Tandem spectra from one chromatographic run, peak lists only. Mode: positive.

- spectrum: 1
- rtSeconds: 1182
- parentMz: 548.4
m/z	height (%)
476.3	18
475.3	100
474.5	25

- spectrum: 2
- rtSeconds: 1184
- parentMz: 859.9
m/z	height (%)
859.6	25
842.4	9
841.8	38
828.4	10
827.6	25
813.5	14
802.3	85
796.8	9
787.8	13
787.1	14
775.3	14
774.1	53
760.4	100
755.3	17
721.8	24
712.7	12
616.2	31
602.2	11
567.9	31
548.3	10
536.5	11
523.2	15
502.8	28
476.2	11
467.5	15
458.5	11
435.1	9
381.8	9

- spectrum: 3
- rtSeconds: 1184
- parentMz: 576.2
m/z	height (%)
558.2	42
557.5	18
541.3	4
540.1	34
522.4	12
521.6	5
504.3	71
486.0	5
444.2	20
386.0	34
302.2	100
300.0	5
296.0	12
290.2	5
193.2	7
181.9	18
175.1	5

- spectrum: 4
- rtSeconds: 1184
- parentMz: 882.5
m/z	height (%)
822.4	11
783.5	9
782.4	42
737.4	20
736.4	100
636.3	5

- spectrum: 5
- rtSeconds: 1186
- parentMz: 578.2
m/z	height (%)
560.2	38
559.1	9
542.1	8
541.1	7
523.5	6
522.5	4
506.2	16
505.2	11
462.1	4
446.1	10
445.1	9
424.0	84
386.0	7
380.3	100
379.1	36
378.5	7
322.2	5
308.0	5
303.1	11
302.1	32
281.1	5
181.8	7

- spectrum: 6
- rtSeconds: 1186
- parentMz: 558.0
m/z	height (%)
544.1	17
540.3	84
539.4	25
531.1	8
529.7	5
524.2	100
522.5	8
521.2	14
519.5	5
499.3	12
486.3	5
458.4	8
424.1	9
421.8	4
412.2	11
385.6	6
363.0	6
354.2	9
341.1	5
324.3	4
322.4	4
297.3	4
280.1	8
211.2	4
197.9	7

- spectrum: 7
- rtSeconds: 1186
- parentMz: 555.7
m/z	height (%)
556.0	34
537.5	82
512.6	24
498.3	51
496.9	40
483.8	15
482.4	25
481.8	100
479.0	55
472.8	16
470.3	16
464.9	88
440.8	34
423.4	58
412.5	36
411.0	42
408.2	27
401.0	22
397.0	29
396.0	43
395.0	37
384.5	48
369.2	40
324.1	18
311.2	29
302.5	19
287.3	38
211.3	24

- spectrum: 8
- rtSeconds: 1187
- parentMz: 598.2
m/z	height (%)
562.2	100
544.2	18
540.3	6
526.3	38
525.3	12
524.1	33
481.2	7
472.1	22
415.9	13
408.2	5
394.3	5
380.2	7
344.1	9
341.4	5
324.2	13
312.3	4

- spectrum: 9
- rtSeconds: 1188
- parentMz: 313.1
m/z	height (%)
313.4	67
300.6	7
295.5	6
294.3	6
268.3	93
265.1	4
254.3	5
243.1	6
241.1	6
238.3	12
237.5	6
204.7	100
203.9	20
149.1	43
91.1	18

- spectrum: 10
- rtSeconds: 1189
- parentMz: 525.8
m/z	height (%)
508.1	15
507.1	51
489.6	4
454.5	7
453.4	46
452.6	16
435.9	16
435.0	100
434.0	16
410.4	6
409.4	14
388.7	5
339.2	9
322.1	9
321.0	74
320.0	58
319.3	5
311.7	4
304.2	10
303.2	13
302.4	18
301.2	26
300.1	38
292.9	60
291.8	30
283.3	8
223.0	5
198.9	8

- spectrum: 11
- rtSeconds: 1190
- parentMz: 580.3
m/z	height (%)
563.2	10
562.3	83
561.4	16
546.4	11
544.4	8
508.2	100
490.3	17
478.3	20
464.1	71
452.3	17
450.9	11
447.2	9
434.3	13
425.1	27
424.2	36
416.2	22
412.2	26
396.2	20
394.3	36
393.2	8
381.2	38
380.2	42
379.1	32
378.3	8
338.2	23
332.2	12
322.3	38
281.2	20

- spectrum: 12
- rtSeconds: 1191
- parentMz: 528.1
m/z	height (%)
510.5	30
509.4	100
508.8	33
490.6	5
468.4	7
465.4	8
449.3	48
438.0	13
437.3	10
436.5	13
434.9	45
378.3	13
323.0	14
302.4	15
301.6	7
294.6	10
291.3	10
225.7	4
199.0	8
189.5	4

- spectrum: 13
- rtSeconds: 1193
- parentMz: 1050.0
m/z	height (%)
978.7	6
977.9	21
977.3	33
976.5	76
975.9	100
974.3	6
936.4	12
935.4	60
934.5	36
933.9	29
897.4	6
864.4	7
863.5	7
753.7	10
702.1	15
573.4	9
564.2	11
509.2	9

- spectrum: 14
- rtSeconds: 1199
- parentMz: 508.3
m/z	height (%)
436.2	42
418.0	9
304.0	20
302.2	65
300.1	8
276.3	100

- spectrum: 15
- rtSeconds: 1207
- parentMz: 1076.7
m/z	height (%)
1058.2	32
1057.2	7
1040.3	18
968.2	8
908.4	4
890.2	6
622.9	4
551.3	42
550.4	100
549.3	91
548.2	48
531.4	4
530.5	6
477.3	5
381.7	7

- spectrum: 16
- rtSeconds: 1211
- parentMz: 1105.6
m/z	height (%)
1087.3	22
1086.7	30
1086.0	28
1068.1	11
1033.2	63
1032.3	41
1015.3	45
1014.7	9
1013.9	19
997.1	12
942.6	11
937.0	9
936.1	100
918.1	13
917.5	13
864.5	11
847.3	13
846.5	11
845.7	27
808.7	9
768.1	63
695.7	21
651.9	55
651.2	40
580.0	39
490.2	9
410.9	11
394.3	14

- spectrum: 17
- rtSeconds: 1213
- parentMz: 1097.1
m/z	height (%)
571.2	41
570.1	100
499.2	8
498.1	25
384.2	9

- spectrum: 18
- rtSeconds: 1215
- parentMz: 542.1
m/z	height (%)
523.2	100
513.7	20
507.3	7
505.8	6
498.3	12
481.7	4
470.2	8
469.2	5
453.5	6
451.4	4
450.8	7
413.2	13
412.1	19
410.4	19
407.9	12
395.2	18
394.1	27
338.0	11
337.2	4
319.5	7
318.8	9
303.3	22
302.1	30
299.9	4
274.0	14
241.4	5

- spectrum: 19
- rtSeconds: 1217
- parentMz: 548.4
m/z	height (%)
530.3	28
476.3	41
380.2	100
324.3	5
308.2	16

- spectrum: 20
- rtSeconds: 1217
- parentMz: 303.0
m/z	height (%)
303.2	17
295.3	4
285.3	16
284.6	8
280.0	9
275.4	10
274.1	11
259.2	12
246.8	6
231.0	9
230.2	76
228.4	5
220.3	4
212.2	5
191.0	7
187.8	4
171.0	11
142.4	11
141.3	7
140.3	9
126.0	4
116.1	100
106.9	5

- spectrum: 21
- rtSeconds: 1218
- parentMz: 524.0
m/z	height (%)
524.3	12
515.9	6
506.2	29
496.5	7
493.0	10
480.1	18
452.3	24
434.0	100
433.0	42
409.2	24
397.0	8
358.4	12
342.5	13
320.1	67
319.5	24
318.7	78
317.2	10
316.2	36
303.0	15
302.1	27
300.3	17
292.1	38
291.1	37
290.1	60
274.3	16
223.2	15
193.2	21
170.1	10

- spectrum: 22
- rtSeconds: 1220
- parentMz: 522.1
m/z	height (%)
503.1	4
450.1	5
431.9	28
430.8	5
408.3	5
407.3	5
385.2	14
384.2	100
317.9	28
316.1	77
297.2	8
290.1	23
207.3	14
193.1	15
189.3	5
160.2	10

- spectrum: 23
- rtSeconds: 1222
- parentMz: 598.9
m/z	height (%)
580.4	7
569.3	6
567.8	5
563.3	35
562.2	100
561.6	12
552.4	8
545.3	5
544.5	30
543.2	5
540.2	12
539.6	7
526.3	22
525.2	6
498.3	15
472.0	12
418.3	21
409.2	6
408.2	19
404.1	29
380.4	11
377.6	10
345.6	5
341.5	5
324.0	7
319.7	5
312.4	6
284.4	6

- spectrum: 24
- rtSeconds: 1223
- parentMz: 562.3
m/z	height (%)
490.3	11
394.1	100
380.2	4
338.1	38
266.2	5

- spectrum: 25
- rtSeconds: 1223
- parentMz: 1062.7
m/z	height (%)
991.8	6
990.6	26
989.7	100
947.7	48
946.4	19
894.3	18
892.2	25
822.6	12
781.7	7
780.3	13

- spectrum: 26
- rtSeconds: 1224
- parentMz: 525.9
m/z	height (%)
526.2	33
525.5	12
508.7	23
507.6	28
453.8	30
435.0	83
434.1	40
409.4	50
383.2	10
339.2	73
321.2	100
320.5	39
319.9	58
313.1	16
312.1	17
304.4	12
303.1	48
302.0	24
301.2	29
300.2	47
293.0	71
291.9	28
275.5	76
224.5	12
223.3	77
206.8	25
198.0	10
167.1	7

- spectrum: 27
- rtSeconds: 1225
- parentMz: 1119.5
m/z	height (%)
1047.4	22
1046.4	100
1045.6	14
974.4	7

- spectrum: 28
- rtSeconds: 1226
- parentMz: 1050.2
m/z	height (%)
1032.5	8
978.3	9
977.5	100
976.4	7
935.7	4
881.4	12
861.0	11

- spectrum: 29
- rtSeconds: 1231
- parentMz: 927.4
m/z	height (%)
927.6	47
908.9	26
856.5	6
855.8	59
855.0	100
853.2	16
813.0	6
784.6	5
760.6	6
757.0	10
704.4	6
665.0	8
663.8	17
629.0	17
570.3	21
524.6	21

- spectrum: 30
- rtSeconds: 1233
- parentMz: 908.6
m/z	height (%)
890.4	24
875.4	27
874.1	11
843.4	19
835.6	61
823.3	100
822.5	23
794.7	16
794.1	10
793.0	10
769.9	22
750.4	27
743.0	9
717.5	12
667.6	18
666.7	12
595.5	21
589.8	10
587.5	17
550.0	8
548.5	21
543.8	20
523.5	14
506.3	21
498.2	10
481.6	17
321.0	21
308.0	14

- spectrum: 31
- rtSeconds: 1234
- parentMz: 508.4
m/z	height (%)
436.2	38
418.1	9
304.0	19
302.1	58
300.2	10
276.2	100
207.2	5

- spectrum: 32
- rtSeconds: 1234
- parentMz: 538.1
m/z	height (%)
538.2	25
509.2	51
508.6	34
506.0	47
505.4	12
493.6	25
478.5	73
477.1	31
475.7	23
466.3	30
438.9	17
435.5	30
423.3	16
395.5	22
384.2	10
327.4	35
323.0	25
317.8	31
305.5	14
304.7	18
302.6	17
300.2	64
294.3	26
281.4	100
274.4	25
263.2	52
253.2	23
194.2	20

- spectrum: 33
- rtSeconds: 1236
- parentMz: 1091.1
m/z	height (%)
1019.4	15
1018.3	100
1017.2	78
999.3	6
946.3	12
945.3	10
922.2	8
904.2	6
903.0	9
849.3	5
637.2	15
636.2	32
570.2	30
566.4	6
565.4	18
564.1	25
498.1	5
494.4	5
380.3	5

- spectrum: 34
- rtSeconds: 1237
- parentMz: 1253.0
m/z	height (%)
1180.8	9
1180.0	9
1167.7	5
1150.1	7
1137.0	7
1117.3	100
1116.4	22
1115.5	67
1063.2	4
1048.0	8
862.3	4
726.3	17
511.6	6

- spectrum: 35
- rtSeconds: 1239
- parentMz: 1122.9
m/z	height (%)
1051.3	5
1050.3	25
1049.3	100
1048.3	20
1047.0	5
952.5	4

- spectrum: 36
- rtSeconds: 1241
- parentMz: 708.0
m/z	height (%)
638.9	5
572.2	18
571.1	100
570.4	14

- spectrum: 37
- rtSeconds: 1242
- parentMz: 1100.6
m/z	height (%)
1081.2	6
1073.2	13
1029.4	15
1028.1	9
1027.4	11
914.3	8
716.3	5
643.2	6
637.4	5
574.4	20
573.2	58
572.2	100
571.4	57
570.2	53
548.1	5
501.3	16
500.2	29
499.3	12
388.4	5
386.3	8
384.0	7

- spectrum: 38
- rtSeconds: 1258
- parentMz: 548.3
m/z	height (%)
530.3	30
476.3	39
380.2	100
324.3	5
308.2	17

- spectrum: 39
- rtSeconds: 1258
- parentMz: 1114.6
m/z	height (%)
1095.7	8
1080.0	15
1077.2	8
1043.1	18
1042.3	8
1041.3	100
1028.8	8
971.2	6
970.4	20
969.7	4
945.3	8
920.1	8
873.3	6
835.6	6
800.8	5
730.6	6
588.3	27
587.4	26
586.4	21
561.5	4
547.9	12

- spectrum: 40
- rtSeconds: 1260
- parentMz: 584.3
m/z	height (%)
567.7	13
566.5	100
565.5	40
557.4	14
554.0	9
548.4	16
547.2	19
546.4	14
542.9	11
541.3	12
524.3	10
512.3	49
511.4	14
509.0	8
508.3	8
505.8	12
499.4	6
480.2	13
414.0	12
379.7	21
362.7	5
356.9	5
354.5	5
353.1	21
345.3	8
341.3	7
299.2	12
282.4	7

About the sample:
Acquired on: LTQ Advantage Max spectrometer
Study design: Purified secondary metabolites from marine cyanobacteria were analysed by mass spectrometry, apparently as reference spectra for a molecular networking library. The runs are individual compounds, not a comparative experiment.
Sample: method: LTQ Advantage Max; run type: standard
Study: Cyanobacteria, secondary metabolites
Accession: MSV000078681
